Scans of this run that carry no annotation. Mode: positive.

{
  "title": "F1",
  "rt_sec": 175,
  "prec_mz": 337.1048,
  "moz": [141.0079, 144.9684, 151.9733, 197.0394, 204.9359, 204.9972, 217.0452, 232.8540, 232.9357, 243.1528, 245.1169, 266.0134, 270.9023, 272.9797, 273.1118, 274.9645, 277.9694, 283.0911, 286.2862, 300.0237, 302.8958, 302.9140, 308.9006, 337.1078],
  "height": [128, 202, 110, 48, 136, 110, 150, 110, 123, 176, 132, 92, 172, 128, 136, 132, 106, 101, 57, 88, 84, 92, 88, 999]
}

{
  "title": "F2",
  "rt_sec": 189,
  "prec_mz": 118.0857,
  "moz": [96.5321, 106.1909, 115.5041, 118.0879],
  "height": [136, 61, 125, 999]
}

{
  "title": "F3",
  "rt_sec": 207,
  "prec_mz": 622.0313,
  "moz": [175.9895, 227.9258, 245.0574, 264.9244, 287.9451, 290.9344, 313.1240, 331.9522, 357.8124, 371.1692, 418.8719, 432.7130, 442.8355, 454.2321, 455.0041, 455.9377, 501.5135, 540.0197, 561.0969, 592.4473, 622.0267],
  "height": [53, 97, 77, 89, 133, 61, 69, 53, 85, 69, 53, 69, 89, 65, 129, 117, 133, 65, 77, 85, 999]
}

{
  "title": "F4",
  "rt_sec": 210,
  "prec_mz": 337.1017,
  "moz": [79.0214, 137.0347, 137.1086, 157.9686, 170.8644, 174.9007, 203.8989, 207.8799, 216.9568, 225.0273, 234.9254, 252.0419, 257.0287, 270.0644, 270.8737, 276.8750, 285.1526, 285.9496, 296.9872, 305.9119, 312.9604, 315.0989, 325.8346, 337.1053],
  "height": [73, 95, 51, 48, 81, 84, 70, 73, 103, 66, 103, 77, 169, 92, 114, 81, 81, 70, 180, 107, 70, 51, 48, 999]
}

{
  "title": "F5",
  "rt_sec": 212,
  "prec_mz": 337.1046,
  "moz": [157.0190, 175.0231, 184.9568, 202.9496, 215.0239, 220.9995, 221.0578, 237.0834, 265.0509, 269.9231, 270.8918, 272.9727, 277.1417, 286.8757, 298.9223, 304.0734, 312.9095, 313.0440, 321.8394, 328.8350, 335.1836, 335.2247, 337.1024],
  "height": [95, 79, 79, 64, 57, 87, 49, 95, 64, 129, 87, 83, 136, 91, 42, 140, 45, 64, 68, 72, 57, 83, 999]
}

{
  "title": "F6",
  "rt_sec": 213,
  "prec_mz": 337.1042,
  "moz": [103.0978, 159.0024, 169.0442, 171.0121, 190.9422, 201.0360, 208.9819, 230.9494, 248.9449, 249.0770, 250.9185, 279.8151, 279.9478, 281.7931, 281.9854, 291.9164, 296.9267, 306.0141, 313.0203, 313.2032, 313.9133, 314.1324, 320.9218, 322.9074, 322.9773, 329.0018, 337.1044],
  "height": [119, 105, 119, 90, 109, 95, 114, 124, 95, 86, 86, 119, 52, 90, 86, 95, 105, 162, 219, 100, 281, 100, 67, 62, 81, 238, 999]
}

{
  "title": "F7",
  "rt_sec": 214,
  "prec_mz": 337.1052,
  "moz": [162.0515, 178.9931, 197.0094, 205.9704, 215.9100, 225.0426, 242.0577, 255.1556, 265.1609, 268.9196, 278.0187, 279.8866, 280.1234, 301.9857, 306.9956, 315.9836, 320.8854, 321.0144, 329.2007, 332.9375, 337.1065],
  "height": [96, 99, 65, 115, 78, 74, 56, 81, 62, 78, 65, 47, 81, 65, 78, 78, 90, 43, 34, 43, 999]
}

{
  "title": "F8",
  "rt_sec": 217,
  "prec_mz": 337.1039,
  "moz": [174.9909, 175.0380, 185.0552, 218.0133, 219.0727, 241.9798, 269.8753, 270.9837, 315.8879, 316.8700, 337.1051],
  "height": [75, 84, 117, 51, 117, 107, 65, 70, 173, 131, 999]
}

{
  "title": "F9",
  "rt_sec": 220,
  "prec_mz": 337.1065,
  "moz": [155.0742, 165.0234, 190.9774, 206.9340, 223.9815, 227.0560, 235.9661, 237.0968, 245.0428, 245.9782, 254.0708, 262.0440, 263.1141, 271.0110, 276.9964, 278.0872, 285.9979, 286.9876, 289.0116, 296.9895, 297.9204, 301.0131, 310.0479, 312.9109, 317.1498, 318.0908, 322.9515, 332.2169, 337.1046],
  "height": [64, 61, 139, 55, 38, 40, 55, 58, 52, 61, 90, 43, 84, 75, 64, 49, 84, 78, 72, 38, 78, 66, 52, 107, 49, 69, 49, 43, 999]
}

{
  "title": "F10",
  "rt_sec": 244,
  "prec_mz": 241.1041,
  "moz": [95.0792, 105.0337, 111.9847, 125.0331, 133.0843, 143.0235, 145.0993, 156.9990, 186.0584, 187.0760, 190.2241, 196.1720, 217.0122, 218.9648, 226.9899, 241.1060],
  "height": [69, 56, 53, 98, 64, 80, 29, 61, 77, 32, 48, 61, 82, 77, 32, 999]
}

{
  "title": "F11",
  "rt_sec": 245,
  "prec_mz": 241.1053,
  "moz": [113.0389, 131.0079, 132.9940, 133.0393, 149.0697, 150.9879, 176.0359, 193.9995, 195.9894, 197.0158, 198.9438, 215.0420, 218.0292, 218.9789, 228.0606, 230.0373, 241.1061],
  "height": [127, 132, 99, 132, 90, 127, 49, 45, 90, 74, 107, 86, 90, 86, 74, 140, 999]
}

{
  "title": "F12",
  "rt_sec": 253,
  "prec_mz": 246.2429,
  "moz": [85.1015, 105.0336, 149.9342, 156.0995, 170.9622, 177.0141, 178.8867, 179.0040, 181.9525, 199.0984, 201.0058, 204.9460, 205.0099, 214.9637, 219.9790, 221.9946, 224.9754, 228.2342, 232.1210, 236.1091, 237.9859, 243.9807, 244.2042, 246.2462],
  "height": [96, 96, 90, 114, 90, 55, 100, 62, 110, 69, 65, 86, 96, 103, 79, 100, 72, 83, 72, 148, 38, 100, 45, 999]
}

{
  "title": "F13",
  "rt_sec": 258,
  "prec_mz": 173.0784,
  "moz": [132.0083, 142.0755, 148.9711, 149.9396, 150.0123, 155.9662, 161.0641, 164.0188, 173.0760],
  "height": [204, 82, 122, 102, 367, 94, 118, 73, 999]
}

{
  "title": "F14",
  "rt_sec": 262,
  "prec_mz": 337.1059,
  "moz": [162.0115, 180.9482, 202.1140, 203.0322, 212.9996, 215.0256, 220.8754, 233.0458, 261.0674, 266.1842, 272.7182, 277.0682, 301.8731, 315.0671, 337.1099],
  "height": [75, 82, 101, 60, 94, 112, 64, 52, 71, 120, 123, 101, 105, 97, 999]
}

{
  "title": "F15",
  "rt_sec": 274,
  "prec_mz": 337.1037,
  "moz": [142.0009, 151.9801, 158.0214, 189.9585, 192.9467, 227.1021, 232.9343, 250.9521, 251.8936, 259.0729, 272.9584, 285.1888, 290.0023, 301.9077, 308.8996, 311.0439, 311.9887, 319.0326, 321.0388, 323.1565, 333.9974, 337.1053],
  "height": [94, 144, 184, 89, 99, 119, 114, 129, 154, 85, 139, 154, 89, 109, 119, 154, 114, 89, 114, 75, 85, 999]
}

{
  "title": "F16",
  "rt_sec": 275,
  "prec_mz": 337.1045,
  "moz": [136.9546, 144.9941, 185.9621, 214.9516, 218.0541, 232.9329, 233.9787, 243.0107, 244.9245, 252.9809, 256.9226, 256.9942, 277.8606, 313.9259, 315.0315, 320.9292, 331.1944, 335.1328, 337.1063],
  "height": [64, 74, 90, 55, 52, 64, 184, 97, 103, 103, 81, 45, 42, 90, 45, 48, 61, 119, 999]
}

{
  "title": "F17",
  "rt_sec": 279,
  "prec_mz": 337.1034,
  "moz": [83.0223, 172.9388, 177.0025, 177.0885, 189.0138, 198.9265, 206.9243, 207.1285, 209.0333, 231.1609, 248.9697, 253.1049, 269.0227, 283.2318, 286.7208, 287.9689, 289.0587, 297.9164, 309.0116, 313.1949, 313.8744, 328.9265, 332.2216],
  "height": [413, 482, 827, 792, 861, 654, 792, 929, 413, 895, 929, 757, 999, 620, 895, 861, 999, 792, 448, 516, 620, 929, 792]
}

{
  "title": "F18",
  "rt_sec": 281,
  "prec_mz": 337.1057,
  "moz": [105.0302, 113.0567, 119.0852, 139.0055, 145.0564, 162.9749, 168.9934, 180.0166, 205.9032, 234.9309, 241.9437, 243.9537, 259.0576, 276.9911, 286.9317, 297.0715, 309.0400, 310.9007, 313.2050, 320.8961, 321.1299, 325.9465, 326.0190, 332.0445, 332.9318, 334.1949, 337.1093],
  "height": [66, 123, 123, 108, 85, 85, 96, 81, 50, 104, 127, 73, 58, 66, 73, 69, 100, 73, 116, 131, 62, 96, 96, 131, 116, 120, 999]
}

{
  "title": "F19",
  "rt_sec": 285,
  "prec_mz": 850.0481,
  "moz": [189.9296, 209.9299, 246.9187, 247.9302, 248.9149, 249.9023, 299.9283, 314.0089, 319.9325, 359.9488, 377.4389, 378.4284, 411.9387, 451.9477, 483.8340, 545.9200, 548.8619, 636.0064, 651.4897, 655.9323, 667.8390, 669.8149, 677.0921, 698.9148, 748.7861, 751.0967, 803.0450, 806.9444, 808.0005, 808.8752, 808.9981, 809.0666, 809.9871, 811.0330, 836.3727, 850.0469],
  "height": [153, 130, 126, 126, 99, 67, 166, 112, 81, 85, 126, 108, 77, 85, 135, 126, 85, 108, 85, 103, 130, 81, 95, 77, 90, 77, 72, 112, 999, 81, 194, 67, 72, 95, 67, 225]
}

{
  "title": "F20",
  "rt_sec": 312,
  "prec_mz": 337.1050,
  "moz": [138.1394, 159.0777, 165.0128, 207.0574, 211.1101, 213.0257, 232.8758, 234.9991, 243.0481, 248.9742, 288.9549, 295.0622, 301.1237, 309.0426, 310.9686, 311.9283, 312.0235, 313.9023, 314.9877, 337.1046],
  "height": [92, 84, 84, 80, 48, 88, 60, 84, 108, 148, 52, 148, 76, 88, 56, 132, 100, 80, 116, 999]
}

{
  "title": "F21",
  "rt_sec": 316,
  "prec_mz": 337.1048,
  "moz": [80.9443, 154.9420, 158.9925, 176.0199, 178.1328, 193.0268, 216.1219, 232.8902, 241.0311, 241.0585, 252.1765, 252.9811, 270.0425, 270.9159, 284.0616, 286.9984, 290.9245, 294.0804, 295.9536, 299.9735, 303.9833, 304.8925, 305.1699, 306.9814, 308.9119, 314.3006, 315.9263, 320.2654, 330.8497, 335.4106, 337.1021],
  "height": [80, 80, 102, 133, 75, 120, 115, 102, 89, 71, 102, 98, 67, 133, 58, 129, 129, 84, 115, 93, 124, 107, 98, 67, 67, 75, 111, 98, 75, 146, 999]
}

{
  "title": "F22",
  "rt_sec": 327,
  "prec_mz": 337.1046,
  "moz": [125.1265, 140.0618, 145.0457, 181.0247, 245.0661, 250.9713, 263.0295, 263.0536, 277.9592, 283.0224, 286.9347, 290.9586, 295.1641, 297.9453, 313.8603, 331.2243, 337.1069],
  "height": [169, 109, 148, 91, 74, 169, 78, 82, 87, 87, 135, 87, 143, 104, 61, 91, 999]
}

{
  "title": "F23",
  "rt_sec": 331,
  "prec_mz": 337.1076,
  "moz": [81.0701, 135.9982, 155.0042, 182.9461, 185.0217, 185.9816, 208.0605, 217.0161, 243.0495, 245.9366, 256.1460, 259.8672, 265.9524, 270.1083, 271.1195, 274.9500, 274.9849, 283.9967, 293.9693, 295.1139, 296.0123, 297.0347, 298.9493, 302.9838, 304.1352, 307.2593, 310.9933, 312.0180, 312.0454, 326.1367, 333.2300, 335.2494, 337.1053],
  "height": [96, 91, 82, 87, 128, 128, 105, 100, 178, 105, 105, 91, 78, 119, 78, 137, 87, 150, 160, 123, 82, 110, 91, 91, 110, 155, 96, 82, 201, 91, 78, 105, 999]
}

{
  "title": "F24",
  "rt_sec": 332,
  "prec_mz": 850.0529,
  "moz": [153.9835, 246.9317, 299.9420, 319.9326, 347.9890, 348.9730, 357.9570, 451.9603, 472.9603, 546.7665, 563.9332, 584.3037, 595.2888, 676.9970, 768.9520, 807.9941, 808.9337, 808.9975, 823.0557, 850.0533],
  "height": [95, 121, 182, 87, 52, 61, 74, 69, 108, 69, 78, 61, 78, 48, 91, 999, 95, 65, 82, 52]
}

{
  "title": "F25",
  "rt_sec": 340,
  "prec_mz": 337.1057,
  "moz": [81.0695, 169.0086, 172.0249, 177.0178, 194.0036, 209.9460, 210.9556, 228.9233, 243.0952, 254.0165, 283.9577, 289.9308, 296.9381, 325.0222, 327.1589, 332.2214, 333.1457, 337.1068],
  "height": [139, 120, 139, 101, 82, 130, 125, 77, 120, 86, 178, 139, 91, 130, 77, 91, 72, 999]
}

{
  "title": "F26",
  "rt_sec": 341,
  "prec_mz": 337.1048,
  "moz": [129.9695, 152.9529, 162.0790, 176.0184, 181.8694, 194.8650, 202.9005, 222.0856, 222.1467, 230.9428, 238.0281, 247.0828, 255.0681, 267.9186, 267.9543, 276.0148, 282.0064, 291.0050, 293.2076, 296.9822, 311.2292, 311.9570, 335.1695, 337.1059],
  "height": [106, 57, 102, 90, 102, 57, 45, 73, 106, 106, 110, 94, 110, 114, 98, 143, 114, 77, 73, 49, 94, 122, 94, 999]
}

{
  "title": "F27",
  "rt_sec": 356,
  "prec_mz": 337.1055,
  "moz": [123.0199, 147.0142, 196.9820, 200.0188, 200.0653, 203.9012, 212.0815, 233.1519, 235.1310, 256.0622, 259.7951, 265.9325, 268.0241, 269.0658, 272.9081, 273.0224, 276.8834, 278.9871, 289.9606, 294.0141, 313.1097, 327.0227, 337.1048],
  "height": [81, 105, 72, 105, 64, 117, 77, 68, 109, 105, 113, 169, 93, 81, 141, 72, 89, 93, 101, 105, 109, 85, 999]
}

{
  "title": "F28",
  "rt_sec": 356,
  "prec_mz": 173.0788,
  "moz": [91.9860, 110.0238, 130.9650, 131.0293, 131.9993, 132.9516, 134.0135, 137.9863, 143.9938, 146.0612, 149.9416, 150.0033, 150.0230, 151.9828, 162.0351, 170.0614, 173.0787],
  "height": [165, 125, 120, 160, 130, 115, 175, 90, 55, 80, 230, 100, 140, 95, 110, 115, 999]
}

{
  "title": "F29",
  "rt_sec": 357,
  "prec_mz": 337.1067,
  "moz": [98.9719, 138.0457, 145.0500, 146.0511, 158.9321, 161.0094, 211.0258, 230.0678, 247.9643, 248.8039, 254.9388, 270.7403, 272.9023, 276.0329, 308.9517, 317.0930, 331.2144, 337.1049],
  "height": [111, 156, 187, 141, 106, 126, 61, 106, 91, 106, 91, 55, 106, 156, 121, 111, 106, 999]
}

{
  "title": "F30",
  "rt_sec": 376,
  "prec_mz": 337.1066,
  "moz": [99.9863, 109.0685, 186.0158, 203.9980, 214.8702, 230.1034, 230.8442, 232.9163, 266.8345, 269.7320, 277.0898, 278.0037, 278.8922, 298.9680, 314.9887, 315.2139, 315.9294, 335.2513, 337.1039],
  "height": [76, 60, 116, 76, 106, 73, 86, 50, 63, 37, 63, 40, 70, 43, 103, 50, 66, 83, 999]
}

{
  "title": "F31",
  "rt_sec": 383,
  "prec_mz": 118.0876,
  "moz": [106.0110, 118.0870],
  "height": [160, 999]
}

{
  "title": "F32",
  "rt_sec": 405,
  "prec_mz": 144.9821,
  "moz": [84.9571, 102.9745, 116.0037, 121.9656, 131.0359, 131.9617, 141.0168, 144.9836],
  "height": [78, 186, 64, 999, 137, 407, 113, 598]
}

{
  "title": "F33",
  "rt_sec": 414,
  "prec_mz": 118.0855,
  "moz": [118.0850],
  "height": [999]
}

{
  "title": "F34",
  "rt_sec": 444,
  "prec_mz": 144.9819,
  "moz": [84.9558, 102.9700, 121.9654, 122.0189, 123.0253, 123.9009, 123.9437, 131.9581, 134.0120, 144.9801],
  "height": [55, 71, 999, 47, 49, 49, 52, 80, 41, 538]
}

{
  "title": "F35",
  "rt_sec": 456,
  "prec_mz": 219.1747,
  "moz": [116.0031, 118.0770, 129.0715, 145.0658, 161.1333, 190.9943, 194.9453, 194.9810, 196.0076, 209.0037, 215.8937, 219.1775],
  "height": [94, 166, 99, 94, 54, 94, 121, 112, 107, 107, 103, 999]
}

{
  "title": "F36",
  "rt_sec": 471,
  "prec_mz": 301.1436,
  "moz": [105.0328, 125.9858, 149.0235, 157.0974, 177.0163, 178.9734, 186.1157, 190.1337, 193.9909, 211.9285, 222.9711, 235.0618, 236.9153, 236.9609, 240.0290, 243.1203, 243.9281, 251.9895, 259.1305, 259.1776, 271.1144, 278.0272, 278.9095, 288.8354, 294.9648, 297.0614, 301.1434],
  "height": [77, 104, 37, 110, 90, 67, 37, 107, 97, 84, 57, 97, 100, 114, 80, 60, 70, 107, 84, 60, 77, 94, 97, 60, 40, 53, 999]
}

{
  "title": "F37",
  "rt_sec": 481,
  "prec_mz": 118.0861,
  "moz": [76.9280, 94.9415, 98.9359, 107.0196, 107.9384, 118.0838],
  "height": [172, 86, 68, 133, 101, 999]
}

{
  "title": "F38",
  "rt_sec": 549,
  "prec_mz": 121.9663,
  "moz": [95.0624, 98.0214, 119.0325, 121.9643],
  "height": [72, 117, 204, 999]
}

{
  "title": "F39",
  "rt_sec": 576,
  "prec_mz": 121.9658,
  "moz": [113.9661, 121.9667],
  "height": [95, 999]
}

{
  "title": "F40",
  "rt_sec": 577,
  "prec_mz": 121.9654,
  "moz": [109.5163, 121.9651],
  "height": [79, 999]
}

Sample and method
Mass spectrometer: maXis 4G
Sample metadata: run type: blank
Project: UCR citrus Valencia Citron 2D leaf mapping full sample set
